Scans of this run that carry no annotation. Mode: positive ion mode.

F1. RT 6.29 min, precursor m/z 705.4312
89.0573 / 53
133.0868 / 97
144.0779 / 48
177.1134 / 84
184.0725 / 104
199.1265 / 45
247.2068 / 84
254.1452 / 43
291.2277 / 52
694.4402 / 49
694.9313 / 66
702.9460 / 527
703.4519 / 357
705.4244 / 1000

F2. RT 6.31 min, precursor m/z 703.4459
87.0416 / 156
89.0583 / 540
133.0855 / 505
147.0813 / 140
177.1119 / 272
184.0736 / 521
247.2050 / 330
291.2351 / 223
694.4365 / 254
694.9292 / 132
700.4789 / 195
700.9653 / 333
701.4662 / 137
703.4482 / 1000

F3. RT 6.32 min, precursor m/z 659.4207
89.0598 / 448
133.0844 / 404
177.1131 / 213
209.1213 / 139
221.1315 / 196
227.2008 / 218
254.1420 / 195
333.2241 / 129
650.3971 / 158
650.9031 / 134
651.4165 / 149
656.4311 / 138
656.9402 / 208
659.4199 / 1000

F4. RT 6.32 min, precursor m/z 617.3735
133.0858 / 265
245.9379 / 426
246.9216 / 339
247.9346 / 370
289.9423 / 312
331.9525 / 274
393.9690 / 405
413.9770 / 309
475.9956 / 340
540.0060 / 788
558.0150 / 372
614.8892 / 340
615.3943 / 270
617.3719 / 1000

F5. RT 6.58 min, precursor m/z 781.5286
109.0799 / 10
129.0682 / 11
134.0887 / 11
184.0739 / 47
223.1449 / 12
243.1180 / 11
355.2250 / 14
411.1227 / 13
423.2845 / 10
777.5665 / 44
777.6415 / 13
778.4523 / 17
778.5784 / 26
781.5314 / 1000

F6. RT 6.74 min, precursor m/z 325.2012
137.1089 / 94
146.0651 / 58
163.1134 / 49
209.1174 / 67
239.0246 / 64
249.2266 / 64
251.2816 / 149
323.1801 / 55
323.2209 / 88
323.2518 / 52
325.1989 / 1000

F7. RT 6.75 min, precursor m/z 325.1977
95.0149 / 43
99.0803 / 54
101.1063 / 48
109.1003 / 54
118.0360 / 71
124.9339 / 50
153.0505 / 56
153.0901 / 63
174.9921 / 80
275.2177 / 56
283.2623 / 58
306.7554 / 48
323.2690 / 65
325.1997 / 1000

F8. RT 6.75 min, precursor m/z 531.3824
123.1078 / 69
164.0073 / 57
227.0597 / 74
290.2649 / 60
373.1729 / 62
412.2889 / 57
413.1679 / 60
471.2687 / 77
492.2812 / 65
500.3108 / 81
503.2405 / 89
529.3610 / 67
529.8219 / 62
531.3871 / 1000

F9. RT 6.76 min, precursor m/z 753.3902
102.0697 / 134
118.9771 / 137
157.1194 / 221
342.2865 / 192
453.2987 / 176
481.2061 / 137
513.3231 / 267
633.3624 / 176
650.7444 / 143
692.4045 / 143
693.3942 / 374
750.4022 / 248
751.4268 / 1000
751.5051 / 384

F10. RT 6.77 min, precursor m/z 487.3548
81.0291 / 75
82.0755 / 66
105.0467 / 68
109.0997 / 66
113.0948 / 66
185.1331 / 77
241.1582 / 77
292.2751 / 50
293.2444 / 72
353.2682 / 81
485.2866 / 97
485.3586 / 79
485.8548 / 66
487.3566 / 1000

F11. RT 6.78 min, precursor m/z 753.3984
157.1203 / 84
319.2402 / 76
453.2918 / 86
454.3031 / 79
573.3248 / 74
573.3459 / 76
633.3539 / 172
634.3713 / 77
691.3921 / 77
693.3853 / 165
750.5049 / 71
751.4327 / 466
751.5234 / 322
753.4070 / 1000

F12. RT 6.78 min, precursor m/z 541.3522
89.0565 / 565
102.0704 / 598
133.0827 / 446
167.0947 / 402
178.1081 / 554
188.1021 / 1000
242.2822 / 500
285.3195 / 402
346.2548 / 478
367.7642 / 402
377.2365 / 424
439.2468 / 413
525.2975 / 391
530.5082 / 424

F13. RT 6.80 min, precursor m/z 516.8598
81.0321 / 312
85.1006 / 306
89.0613 / 1000
117.0853 / 544
133.0834 / 325
177.1539 / 238
272.2629 / 387
325.2823 / 238
345.7409 / 244
444.3513 / 269
506.8459 / 238
508.3416 / 381
508.8413 / 413
515.3509 / 375

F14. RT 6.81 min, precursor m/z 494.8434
89.0576 / 412
133.0852 / 572
199.1387 / 504
221.1263 / 657
227.2331 / 366
232.1380 / 412
243.1536 / 389
375.2556 / 641
376.2516 / 504
395.2208 / 473
435.2792 / 801
486.3428 / 381
486.8254 / 580
493.3078 / 1000

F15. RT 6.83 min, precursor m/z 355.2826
89.0399 / 64
99.0590 / 46
186.1242 / 58
200.0457 / 49
217.1707 / 49
313.2916 / 68
330.8923 / 50
331.2991 / 146
332.3049 / 129
333.3012 / 40
349.3154 / 40
353.1919 / 57
353.2821 / 79
355.2804 / 1000

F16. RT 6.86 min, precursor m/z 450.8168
89.0597 / 407
133.0885 / 565
155.1020 / 401
177.1143 / 1000
181.1455 / 181
232.1366 / 277
265.1630 / 186
313.7769 / 243
333.1866 / 181
341.2083 / 186
351.1970 / 881
377.2145 / 396
407.6982 / 181
442.3124 / 491

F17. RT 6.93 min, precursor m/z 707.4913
124.9987 / 11
184.0737 / 38
327.7673 / 6
563.5024 / 18
564.5179 / 17
565.5016 / 5
687.5537 / 5
702.7474 / 8
704.5354 / 26
705.4345 / 8
707.4924 / 1000

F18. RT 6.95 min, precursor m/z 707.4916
135.1151 / 17
149.1154 / 17
184.0729 / 154
185.0713 / 30
294.2771 / 18
371.1945 / 18
563.4932 / 33
564.5124 / 45
647.3782 / 19
704.5175 / 24
705.4357 / 18
705.5219 / 28
705.8986 / 21
707.4899 / 1000

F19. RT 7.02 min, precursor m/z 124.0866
83.0577 / 70
124.0864 / 1000

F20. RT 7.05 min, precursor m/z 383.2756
95.0874 / 92
177.1289 / 82
180.8574 / 60
191.0889 / 98
199.1581 / 95
229.1381 / 54
321.2364 / 89
365.2098 / 70
381.2629 / 130
381.3336 / 136
383.2793 / 1000

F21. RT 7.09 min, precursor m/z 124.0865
123.0919 / 134
124.0394 / 129
124.0865 / 1000

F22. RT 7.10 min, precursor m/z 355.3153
77.0040 / 327
83.0849 / 126
93.0369 / 114
95.0142 / 163
101.0398 / 139
111.0672 / 114
117.0714 / 94
161.0948 / 106
181.1381 / 94
272.2396 / 94
313.2952 / 290
331.3025 / 1000
332.3075 / 330
353.2030 / 155

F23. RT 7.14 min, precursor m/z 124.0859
84.0536 / 41
124.0865 / 1000

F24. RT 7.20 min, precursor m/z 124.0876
123.0928 / 30
124.0394 / 121
124.0860 / 1000

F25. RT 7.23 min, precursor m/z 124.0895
82.0644 / 1000
96.0541 / 720

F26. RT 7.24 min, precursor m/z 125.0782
83.0580 / 135
125.0804 / 1000

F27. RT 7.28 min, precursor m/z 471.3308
109.0995 / 28
186.0395 / 28
218.0833 / 27
233.2343 / 39
251.0367 / 52
253.1176 / 33
297.2584 / 29
299.2525 / 41
341.7250 / 44
352.2664 / 41
372.0587 / 33
413.3241 / 59
467.8241 / 27
471.3264 / 1000

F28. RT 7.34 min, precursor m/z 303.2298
106.0900 / 62
204.0400 / 45
240.2291 / 27
287.0741 / 47
300.1386 / 30
301.1781 / 37
301.2598 / 39
303.2302 / 1000

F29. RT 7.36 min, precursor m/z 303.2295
113.0566 / 46
162.9054 / 46
172.0093 / 29
217.1580 / 30
242.2818 / 42
252.0933 / 53
259.2316 / 37
303.2278 / 1000

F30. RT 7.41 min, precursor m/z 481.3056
89.0581 / 161
102.0654 / 54
133.0835 / 83
177.1062 / 106
232.1202 / 52
233.1689 / 46
283.1733 / 67
283.2653 / 235
359.2084 / 58
466.1792 / 52
470.3203 / 54
479.2193 / 50
479.3336 / 88
481.3076 / 1000

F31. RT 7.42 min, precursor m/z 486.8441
133.0831 / 1000
137.1377 / 535
144.0805 / 655
177.1154 / 811
211.2313 / 741
221.1290 / 776
298.1662 / 569
373.7105 / 621
399.2778 / 535
475.8575 / 621
478.3283 / 793
478.8542 / 793
479.3324 / 983
485.3087 / 776

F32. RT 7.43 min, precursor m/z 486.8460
85.1020 / 492
97.0998 / 459
110.0899 / 459
210.1205 / 672
254.1439 / 524
257.2270 / 492
283.2781 / 524
329.1786 / 558
373.7208 / 836
475.8530 / 475
476.3515 / 508
478.8259 / 1000
479.3435 / 492
485.3254 / 803

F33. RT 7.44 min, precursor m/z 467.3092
89.0593 / 97
90.0624 / 57
116.0692 / 57
124.0799 / 97
144.0744 / 61
232.1310 / 63
288.1161 / 55
293.7166 / 82
341.2914 / 58
351.7137 / 89
464.3668 / 55
464.4281 / 64
465.2411 / 82
467.3116 / 1000

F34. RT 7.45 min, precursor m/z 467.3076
85.1049 / 56
89.0595 / 89
133.0867 / 72
144.0825 / 45
177.1118 / 155
188.1150 / 46
232.1317 / 122
309.1943 / 47
323.2737 / 53
351.2136 / 46
456.3198 / 85
464.2968 / 54
465.3216 / 48
467.3129 / 1000

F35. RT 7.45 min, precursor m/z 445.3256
87.0480 / 677
89.0579 / 871
133.0809 / 1000
174.0874 / 339
177.1086 / 887
199.1245 / 436
221.1416 / 451
235.1270 / 468
307.2694 / 532
368.3389 / 355
377.2377 / 339
384.2198 / 451
443.3130 / 419
443.3401 / 548

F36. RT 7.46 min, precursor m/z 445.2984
89.0563 / 90
95.0883 / 111
124.0822 / 74
133.0814 / 68
155.0980 / 72
173.9291 / 79
177.1145 / 68
211.2430 / 65
221.1445 / 81
318.6964 / 72
401.7367 / 70
443.2696 / 155
443.3367 / 74
445.2946 / 1000

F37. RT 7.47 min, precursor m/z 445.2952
125.1291 / 64
151.0990 / 81
163.1134 / 83
187.0372 / 67
188.1056 / 100
199.1053 / 64
244.0878 / 71
283.2634 / 119
306.2857 / 55
329.6873 / 71
369.3513 / 55
429.0993 / 55
443.3401 / 291
445.2982 / 1000

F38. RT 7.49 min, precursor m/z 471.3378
81.0663 / 659
152.1479 / 537
166.0932 / 488
171.1131 / 488
294.0698 / 1000
355.2792 / 488
360.4157 / 488
396.1233 / 488
402.3033 / 780
419.2274 / 561
439.3425 / 634
468.4115 / 854
468.8430 / 585
469.3250 / 780

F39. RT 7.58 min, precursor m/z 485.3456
85.1013 / 50
123.1105 / 62
287.2731 / 32
289.0277 / 32
311.2881 / 34
351.2852 / 34
427.3465 / 53
467.3255 / 42
469.4059 / 55
470.3175 / 39
485.3446 / 1000

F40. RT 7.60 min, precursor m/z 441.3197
83.0829 / 41
88.0429 / 32
123.1156 / 44
136.0777 / 28
165.0938 / 31
242.9253 / 28
332.8421 / 48
379.2384 / 31
401.0172 / 47
427.3360 / 28
439.2320 / 40
439.2892 / 38
439.4245 / 46
441.3187 / 1000

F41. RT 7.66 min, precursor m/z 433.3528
85.0683 / 31
89.0602 / 47
98.9834 / 139
104.0566 / 33
120.0800 / 338
121.0839 / 89
166.0883 / 301
167.0889 / 112
283.2637 / 1000
284.2676 / 268
285.2646 / 41
431.3238 / 75

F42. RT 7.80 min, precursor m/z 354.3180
77.0084 / 125
83.0825 / 92
117.0671 / 101
127.0881 / 92
150.1021 / 90
270.2601 / 114
295.2792 / 117
310.3871 / 90
314.2929 / 95
331.3013 / 1000
332.3123 / 179
349.3122 / 98
351.2784 / 84
354.3221 / 516

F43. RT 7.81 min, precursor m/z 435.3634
98.9841 / 1000
168.9596 / 93
172.9909 / 60
179.0009 / 93
183.0845 / 52
197.0074 / 80
198.9800 / 57
230.9987 / 45
239.1513 / 55
252.8737 / 57
285.1912 / 80
303.1249 / 75
419.1864 / 50
433.2943 / 57

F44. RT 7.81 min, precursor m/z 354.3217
75.0232 / 123
77.0061 / 109
95.0157 / 121
117.0708 / 135
131.0880 / 155
147.0671 / 89
194.0219 / 87
313.2903 / 259
315.2955 / 87
331.3036 / 1000
332.3090 / 140
333.3058 / 128
338.3328 / 87
354.3176 / 761

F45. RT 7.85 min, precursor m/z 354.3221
77.0054 / 180
97.0375 / 146
101.0422 / 149
117.0757 / 136
131.0873 / 207
132.0940 / 121
135.0825 / 158
142.1238 / 118
184.0755 / 142
313.2928 / 418
314.2872 / 124
331.3041 / 1000
332.3047 / 121
352.3637 / 102

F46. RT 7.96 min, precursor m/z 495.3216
133.0846 / 92
155.0126 / 82
265.1780 / 105
309.1023 / 82
309.8010 / 78
311.1671 / 78
311.2886 / 517
339.2865 / 85
377.3057 / 88
470.7275 / 82
471.2839 / 122
479.3889 / 82
493.4597 / 88
495.3207 / 1000

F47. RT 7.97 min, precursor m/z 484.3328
114.0508 / 318
133.0830 / 273
155.1858 / 330
160.0980 / 386
165.0741 / 273
177.1145 / 341
194.1155 / 341
243.1398 / 295
243.2733 / 318
311.2888 / 1000
313.2714 / 341
372.1092 / 352
466.3562 / 330
482.4604 / 455

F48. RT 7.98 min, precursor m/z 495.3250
98.9837 / 148
117.0883 / 74
133.0835 / 68
177.1187 / 136
267.1806 / 116
300.2624 / 71
311.2935 / 202
312.2894 / 97
317.8229 / 74
326.2319 / 74
382.1049 / 71
483.8326 / 82
493.4653 / 139
495.3267 / 1000

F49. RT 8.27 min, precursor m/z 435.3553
80.9709 / 52
87.0406 / 50
98.9832 / 1000
116.9947 / 212
133.0824 / 60
155.1081 / 58
220.7919 / 87
228.9985 / 65
249.0869 / 48
267.1701 / 125
310.1266 / 60
410.3133 / 48
433.2926 / 60
433.4056 / 58

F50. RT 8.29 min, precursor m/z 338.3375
85.0999 / 49
87.0409 / 51
121.0979 / 55
127.1130 / 80
129.0954 / 58
147.1141 / 44
256.2568 / 49
277.1702 / 44
296.3333 / 60
297.0799 / 35
298.3074 / 1000
299.3193 / 224
303.2996 / 44
338.3374 / 199

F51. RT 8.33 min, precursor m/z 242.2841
85.0995 / 122
171.0791 / 21
174.0966 / 29
242.2862 / 1000

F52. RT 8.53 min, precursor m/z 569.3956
87.0449 / 167
150.1012 / 70
233.1802 / 112
252.1468 / 70
260.9914 / 68
275.1113 / 117
283.2758 / 127
284.3109 / 112
312.3301 / 95
327.7706 / 87
407.3248 / 106
567.3878 / 133
567.5545 / 142
569.3978 / 1000

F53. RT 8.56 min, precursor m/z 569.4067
81.0696 / 69
85.0994 / 71
117.0858 / 88
125.0875 / 73
175.1339 / 167
220.9832 / 73
310.2875 / 73
319.2257 / 81
326.2667 / 69
566.5317 / 77
566.5688 / 127
567.3755 / 77
567.4327 / 86
569.4024 / 1000

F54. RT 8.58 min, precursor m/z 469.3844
135.0769 / 125
150.1346 / 80
159.1176 / 199
280.0659 / 83
299.2185 / 89
299.3088 / 77
370.2017 / 80
466.3035 / 255
466.4338 / 122
466.5303 / 321
467.2902 / 89
467.4873 / 128
467.5462 / 119
469.3899 / 1000

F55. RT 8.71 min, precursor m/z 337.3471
83.0855 / 439
86.0599 / 187
87.0422 / 230
95.0859 / 345
99.1169 / 194
125.1324 / 187
151.1505 / 173
205.1908 / 166
212.1965 / 166
247.2402 / 187
268.3005 / 194
321.3138 / 252
323.1706 / 173
337.3500 / 1000

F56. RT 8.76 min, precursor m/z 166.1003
84.0439 / 64
124.0864 / 516
125.0852 / 193
143.9635 / 35
166.0974 / 1000

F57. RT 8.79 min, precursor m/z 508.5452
117.0924 / 73
133.0810 / 66
140.0689 / 57
152.9847 / 85
239.1214 / 59
257.2702 / 83
283.1764 / 59
302.8184 / 71
352.3538 / 64
393.1643 / 66
460.3558 / 66
505.4619 / 80
506.4429 / 57
508.5487 / 1000

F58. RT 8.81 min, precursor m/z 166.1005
84.0449 / 98
109.0635 / 62
120.0784 / 76
123.0654 / 40
123.0818 / 40
124.0856 / 667
143.9696 / 76
148.0857 / 87
150.0684 / 67
153.9807 / 51
166.0982 / 1000

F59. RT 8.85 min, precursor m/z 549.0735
116.0778 / 86
116.1021 / 83
117.0909 / 1000
123.1217 / 109
135.0965 / 88
137.1049 / 86
146.1108 / 291
159.1536 / 81
175.1326 / 543
233.1729 / 148
282.2792 / 117
329.8900 / 78
515.2512 / 91
547.3683 / 88

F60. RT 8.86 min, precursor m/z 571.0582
83.0837 / 157
87.0436 / 162
117.0895 / 346
153.0073 / 227
244.1699 / 227
283.2520 / 173
285.2999 / 216
299.2864 / 184
314.2280 / 233
345.1945 / 178
554.4716 / 162
568.5720 / 400
569.3784 / 243
571.0571 / 1000

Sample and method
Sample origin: Homo sapiens
Acquired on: maXis
Preparation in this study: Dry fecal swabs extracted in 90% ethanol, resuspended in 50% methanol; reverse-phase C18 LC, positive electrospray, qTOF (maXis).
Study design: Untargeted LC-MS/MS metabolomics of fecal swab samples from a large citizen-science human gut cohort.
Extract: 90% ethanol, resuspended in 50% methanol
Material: feces
Clinical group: healthy
Project: AmericanGut3K dataset
Repository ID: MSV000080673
